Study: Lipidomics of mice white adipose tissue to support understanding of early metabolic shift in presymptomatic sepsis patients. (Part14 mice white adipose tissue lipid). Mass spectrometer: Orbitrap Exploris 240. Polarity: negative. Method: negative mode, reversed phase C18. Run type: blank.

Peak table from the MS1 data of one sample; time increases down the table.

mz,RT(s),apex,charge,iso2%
627.805,1030,2.5e4,-,-
341.913,1031,4.3e4,-,-
802.817,1032,3.3e4,-,-
698.797,1032,2.7e4,-,-
704.813,1032,2.4e4,-,-
642.837,1034,2.7e4,-,-
257.919,1034,2.5e4,-,-
443.865,1034,2.3e4,-,-
689.847,1035,3.1e4,-,-
506.861,1035,2.8e4,-,-
879.214,1035,2.7e4,-,-
631.820,1035,2.5e4,-,-
475.886,1035,2.4e4,-,-
225.025,1035,2.3e4,-,-
341.109,1035,2.6e4,-,-
286.861,1035,2.3e4,-,-
553.873,1036,3.3e4,-,-
721.800,1037,2.9e4,-,-
385.938,1037,2.3e4,-,-
430.861,1037,2.6e4,-,-
776.814,1038,3.3e4,-,-
589.841,1038,2.9e4,-,-
772.800,1038,2.3e4,-,-
782.832,1039,2.7e4,-,-
327.180,1039,2.5e4,-,-
488.887,1039,2.4e4,-,-
466.161,1039,2.9e4,-,-
355.158,1039,2.5e4,-,-
513.169,1040,3.4e4,-,-
854.829,1040,2.7e4,-,-
494.835,1040,2.3e4,-,-
728.826,1041,2.6e4,-,-
326.904,1041,2.3e4,-,-
284.899,1041,3.0e4,-,-
584.814,1041,2.6e4,-,-
225.025,1041,2.6e4,-,-
734.829,1042,3.3e4,-,-
608.192,1043,3.5e4,-,-
705.821,1043,3.0e4,-,-
366.874,1043,3.0e4,-,-
393.893,1043,2.7e4,-,-
571.868,1043,2.5e4,-,-
388.891,1043,2.8e4,-,-
657.828,1044,3.0e4,-,-
655.159,1045,3.1e4,-,-
420.899,1045,2.9e4,-,-
543.844,1045,2.7e4,-,-
803.832,1045,2.6e4,-,-
741.862,1046,2.4e4,-,-
317.892,1047,2.7e4,-,-
227.491,1047,2.5e4,-,-
259.897,1047,2.3e4,-,-
458.129,1049,2.8e4,-,-
495.848,1049,2.4e4,-,-
585.828,1049,2.4e4,-,-
724.800,1051,2.7e4,-,-
760.777,1051,2.7e4,-,-
400.783,1051,2.4e4,-,-
740.846,1051,3.1e4,-,-
331.979,1052,2.6e4,-,-
466.161,1052,2.5e4,-,-
351.942,1053,4.1e4,-,-
498.915,1053,3.7e4,-,-
387.875,1053,2.5e4,-,-
227.495,1053,2.4e4,-,-
248.952,1053,2.4e4,-,-
404.881,1053,2.4e4,-,-
366.905,1053,2.3e4,-,-
220.040,1053,2.5e4,-,-
570.838,1054,2.8e4,-,-
208.936,1054,2.7e4,-,-
630.811,1054,2.7e4,-,-
286.862,1054,2.6e4,-,-
234.912,1054,2.4e4,-,-
689.847,1055,3.2e4,-,-
628.873,1055,2.7e4,-,-
200.940,1055,2.5e4,-,-
358.860,1055,2.8e4,-,-
380.159,1055,2.5e4,-,-
521.854,1055,2.5e4,-,-
399.927,1056,2.9e4,-,-
769.797,1056,2.5e4,-,-
584.206,1057,2.3e4,-,-
502.849,1057,3.3e4,-,-
584.814,1057,2.6e4,-,-
453.867,1057,2.3e4,-,-
337.205,1057,2.3e4,-,-
607.328,1058,2.4e4,-,-
427.861,1059,2.8e4,-,-
431.857,1059,2.4e4,-,-
400.783,1059,2.3e4,-,-
282.941,1060,2.4e4,-,-
951.235,1060,2.4e4,-,-
387.097,1060,2.3e4,-,-
854.829,1061,3.3e4,-,-
712.839,1061,2.5e4,-,-
517.841,1061,2.4e4,-,-
302.899,1061,2.6e4,-,-
418.916,1061,2.3e4,-,-
779.825,1062,3.4e4,-,-
725.817,1063,2.3e4,-,-
295.955,1063,2.7e4,-,-
745.139,1063,2.7e4,-,-
666.060,1063,2.5e4,-,-
356.910,1063,2.3e4,-,-
383.143,1064,2.4e4,-,-
695.793,1064,2.3e4,-,-
293.885,1064,2.6e4,-,-
727.812,1064,2.6e4,-,-
322.904,1064,2.3e4,-,-
458.129,1066,2.8e4,-,-
562.823,1066,2.8e4,-,-
434.892,1066,2.5e4,-,-
808.835,1066,3.3e4,-,-
1101.878,1066,3.0e4,-,-
543.872,1066,2.5e4,-,-
220.814,1066,2.4e4,-,-
657.828,1067,3.2e4,-,-
571.868,1067,2.4e4,-,-
523.850,1068,3.1e4,-,-
591.837,1068,3.1e4,-,-
740.846,1068,3.0e4,-,-
230.843,1068,2.9e4,-,-
611.831,1068,2.7e4,-,-
342.007,1068,2.5e4,-,-
485.886,1069,3.1e4,-,-
259.897,1069,2.7e4,-,-
648.854,1070,2.7e4,-,-
494.245,1070,2.4e4,-,-
449.312,1070,2.6e4,-,-
449.855,1070,2.3e4,-,-
264.934,1071,2.6e4,-,-
584.814,1072,3.0e4,-,-
708.826,1072,4.2e4,-,-
734.830,1072,2.7e4,-,-
506.861,1072,2.4e4,-,-
652.802,1072,2.4e4,-,-
315.075,1072,2.3e4,-,-
227.931,1074,2.7e4,-,-
500.141,1074,2.5e4,-,-
219.863,1074,2.7e4,-,-
951.235,1075,2.5e4,-,-
844.800,1075,2.4e4,-,-
571.869,1075,2.4e4,-,-
274.982,1076,2.4e4,-,-
385.953,1076,2.4e4,-,-
201.941,1076,3.2e4,-,-
227.493,1076,2.6e4,-,-
608.193,1077,2.6e4,-,-
494.835,1077,2.4e4,-,-
798.807,1078,3.3e4,-,-
773.810,1078,3.1e4,-,-
879.215,1078,2.6e4,-,-
631.823,1078,2.6e4,-,-
747.806,1078,2.3e4,-,-
589.841,1078,3.1e4,-,-
478.390,1078,2.9e4,-,-
552.822,1078,2.9e4,-,-
757.834,1078,2.8e4,-,-
492.897,1078,2.3e4,-,-
342.007,1080,2.5e4,-,-
449.312,1081,3.4e4,-,-
660.841,1081,2.7e4,-,-
230.843,1081,2.4e4,-,-
581.526,1082,3.2e4,-,-
799.820,1082,3.2e4,-,-
367.892,1082,2.3e4,-,-
595.122,1082,3.4e4,-,-
355.158,1082,2.8e4,-,-
652.802,1082,2.4e4,-,-
453.867,1083,2.4e4,-,-
297.047,1084,3.5e4,-,-
223.839,1084,2.6e4,-,-
241.056,1084,2.5e4,-,-
529.869,1084,2.3e4,-,-
293.179,1085,5.2e4,-,-
475.175,1085,3.4e4,-,-
620.810,1085,2.3e4,-,-
320.904,1086,2.3e4,-,-
637.834,1086,3.6e4,-,-
484.834,1086,3.0e4,-,-
772.802,1086,2.7e4,-,-
666.060,1086,2.6e4,-,-
313.164,1086,2.3e4,-,-
808.835,1087,3.0e4,-,-
210.950,1087,2.8e4,-,-
459.326,1087,2.3e4,-,-
666.842,1088,3.0e4,-,-
207.976,1088,2.9e4,-,-
878.216,1088,4.1e4,-,-
475.886,1088,2.6e4,-,-
583.118,1088,2.4e4,-,-
689.848,1089,2.8e4,-,-
584.206,1089,2.7e4,-,-
798.805,1089,2.7e4,-,-
517.842,1089,2.5e4,-,-
224.028,1090,3.0e4,-,-
418.915,1090,2.5e4,-,-
227.967,1090,2.3e4,-,-
299.961,1090,2.4e4,-,-
523.850,1090,2.3e4,-,-
634.890,1091,2.7e4,-,-
854.829,1091,2.4e4,-,-
256.939,1091,2.4e4,-,-
804.198,1092,2.7e4,-,-
322.904,1092,2.4e4,-,-
385.879,1092,3.5e4,-,-
779.825,1092,3.3e4,-,-
745.138,1092,2.9e4,-,-
727.812,1093,3.2e4,-,-
341.109,1093,2.4e4,-,-
220.814,1093,2.3e4,-,-
321.904,1093,2.9e4,-,-
424.177,1093,2.5e4,-,-
515.133,1093,2.4e4,-,-
526.218,1093,2.4e4,-,-
322.893,1094,3.3e4,-,-
760.777,1094,3.1e4,-,-
385.953,1095,2.5e4,-,-
850.819,1095,2.5e4,-,-
402.885,1095,2.4e4,-,-
656.813,1095,2.3e4,-,-
388.891,1096,3.3e4,-,-
201.941,1096,2.6e4,-,-
495.849,1097,2.3e4,-,-
353.200,1097,2.9e4,-,-
721.802,1097,2.9e4,-,-
228.963,1097,2.7e4,-,-
799.820,1097,2.6e4,-,-
679.818,1097,2.5e4,-,-
462.879,1097,2.5e4,-,-
437.892,1097,2.3e4,-,-
227.491,1097,2.3e4,-,-
346.018,1098,2.7e4,-,-
366.905,1098,2.4e4,-,-
638.825,1099,3.0e4,-,-
431.857,1099,2.3e4,-,-
556.874,1099,2.3e4,-,-
706.812,1099,2.8e4,-,-
543.845,1099,2.6e4,-,-
660.839,1100,2.3e4,-,-
786.842,1101,3.3e4,-,-
592.853,1101,2.4e4,-,-
584.206,1101,2.7e4,-,-
250.982,1101,2.7e4,-,-
757.834,1101,2.4e4,-,-
410.956,1102,2.4e4,-,-
626.798,1103,2.4e4,-,-
705.821,1103,2.6e4,-,-
264.934,1104,3.0e4,-,-
545.187,1104,2.7e4,-,-
341.109,1104,2.6e4,-,-
227.495,1104,2.4e4,-,-
566.903,1105,3.3e4,-,-
466.161,1105,2.6e4,-,-
203.074,1105,5.6e4,-,-
342.969,1105,2.9e4,-,-
543.162,1105,2.7e4,-,-
644.852,1105,2.3e4,-,-
557.201,1106,2.3e4,-,-
422.230,1107,3.2e4,-,-
611.832,1107,3.1e4,-,-
365.884,1107,2.3e4,-,-
608.193,1108,2.9e4,-,-
254.917,1108,2.6e4,-,-
475.886,1109,3.1e4,-,-
327.180,1109,2.5e4,-,-
417.925,1109,2.5e4,-,-
402.885,1109,2.4e4,-,-
556.874,1109,2.3e4,-,-
433.872,1110,2.4e4,-,-
952.235,1111,2.6e4,-,-
666.059,1113,2.6e4,-,-
543.873,1113,2.5e4,-,-
619.224,1113,2.4e4,-,-
501.860,1113,2.3e4,-,-
589.842,1113,3.2e4,-,-
757.835,1113,2.7e4,-,-
254.101,1113,2.6e4,-,-
390.880,1114,2.5e4,-,-
310.875,1114,2.5e4,-,-
241.056,1114,3.0e4,-,-
596.165,1114,2.7e4,-,-
576.864,1114,2.7e4,-,-
453.866,1115,2.7e4,-,-
620.810,1115,2.7e4,-,-
322.893,1115,2.5e4,-,-
679.819,1115,2.4e4,-,-
378.275,1116,3.5e4,-,-
769.797,1116,2.7e4,-,-
721.803,1116,2.9e4,-,-
571.868,1117,3.2e4,-,-
515.113,1117,2.3e4,-,-
584.815,1118,3.1e4,-,-
809.850,1118,2.8e4,-,-
804.198,1118,2.8e4,1,-
227.931,1118,2.4e4,-,-
592.853,1118,2.4e4,-,-
516.827,1118,2.3e4,-,-
655.159,1118,2.6e4,-,-
660.841,1119,3.1e4,-,-
221.903,1119,2.6e4,-,-
591.837,1120,3.0e4,-,-
526.218,1120,2.7e4,-,-
466.161,1120,2.6e4,-,-
652.803,1120,2.4e4,-,-
383.865,1120,2.3e4,-,-
495.849,1120,2.8e4,-,-
529.869,1120,2.3e4,-,-
666.060,1122,2.7e4,-,-
561.840,1122,2.4e4,-,-
638.825,1122,2.9e4,-,-
495.109,1123,3.9e4,-,-
284.899,1123,3.2e4,-,-
731.176,1123,2.9e4,-,-
331.979,1124,2.4e4,-,-
226.978,1124,3.0e4,-,-
639.857,1124,2.8e4,-,-
543.872,1125,2.5e4,-,-
621.860,1126,4.0e4,-,-
383.143,1126,3.7e4,-,-
879.215,1126,3.3e4,-,-
274.982,1126,2.9e4,-,-
317.892,1126,2.6e4,-,-
419.320,1126,2.4e4,-,-
850.819,1126,2.5e4,-,-
229.874,1127,2.9e4,-,-
808.834,1128,2.4e4,-,-
311.944,1130,2.9e4,-,-
705.821,1130,2.3e4,-,-
786.841,1131,2.9e4,-,-
597.134,1131,2.9e4,-,-
424.177,1131,2.3e4,-,-
259.897,1132,3.0e4,-,-
327.180,1132,2.6e4,-,-
951.233,1132,2.3e4,-,-
453.925,1132,2.7e4,-,-
659.825,1133,3.8e4,-,-
611.832,1133,3.2e4,-,-
515.133,1133,3.0e4,-,-
720.790,1133,3.0e4,-,-
608.193,1133,2.6e4,-,-
299.961,1133,2.3e4,-,-
493.111,1134,4.4e4,-,-
252.916,1134,3.2e4,-,-
596.165,1134,2.6e4,-,-
706.810,1134,2.4e4,-,-
345.171,1134,2.8e4,-,-
341.109,1134,2.4e4,-,-
247.890,1134,2.3e4,-,-
320.875,1135,3.4e4,-,-
208.936,1135,2.9e4,-,-
462.117,1136,3.3e4,-,-
636.214,1136,2.7e4,-,-
571.868,1136,2.7e4,-,-
264.889,1136,2.5e4,-,-
652.803,1137,2.6e4,-,-
655.159,1137,2.6e4,-,-
561.840,1137,2.5e4,-,-
427.862,1138,2.6e4,-,-
342.008,1138,2.6e4,-,-
455.862,1138,3.2e4,-,-
313.880,1139,4.9e4,-,-
458.129,1139,3.6e4,-,-
594.167,1139,3.5e4,-,-
264.934,1139,2.7e4,-,-
313.164,1139,2.6e4,-,-
218.817,1139,2.5e4,-,-
342.969,1139,2.5e4,-,-
288.859,1140,3.6e4,-,-
648.854,1140,3.0e4,-,-
396.146,1140,4.2e4,-,-
286.862,1140,3.8e4,-,-
242.176,1140,2.3e4,-,-
520.872,1141,2.6e4,-,-
731.177,1142,3.4e4,-,-
554.891,1142,2.8e4,-,-
266.968,1142,3.9e4,-,-
679.819,1142,3.0e4,-,-
636.214,1143,3.2e4,-,-
629.828,1143,2.8e4,-,-
204.980,1143,2.6e4,-,-
220.814,1143,2.3e4,-,-
492.362,1143,5.6e4,-,-
598.854,1143,3.7e4,-,-
353.200,1143,3.4e4,-,-
446.103,1143,3.4e4,-,-
583.118,1143,2.8e4,-,-
227.495,1143,2.5e4,-,-
297.047,1143,2.4e4,-,-
385.953,1143,2.4e4,-,-
206.942,1144,2.5e4,-,-
209.155,1144,2.4e4,-,-
399.927,1145,3.3e4,-,-
640.840,1145,3.2e4,-,-
486.903,1145,2.7e4,-,-
951.236,1145,2.5e4,-,-
877.216,1145,3.2e4,-,-
337.205,1145,3.0e4,-,-
262.892,1145,2.6e4,-,-
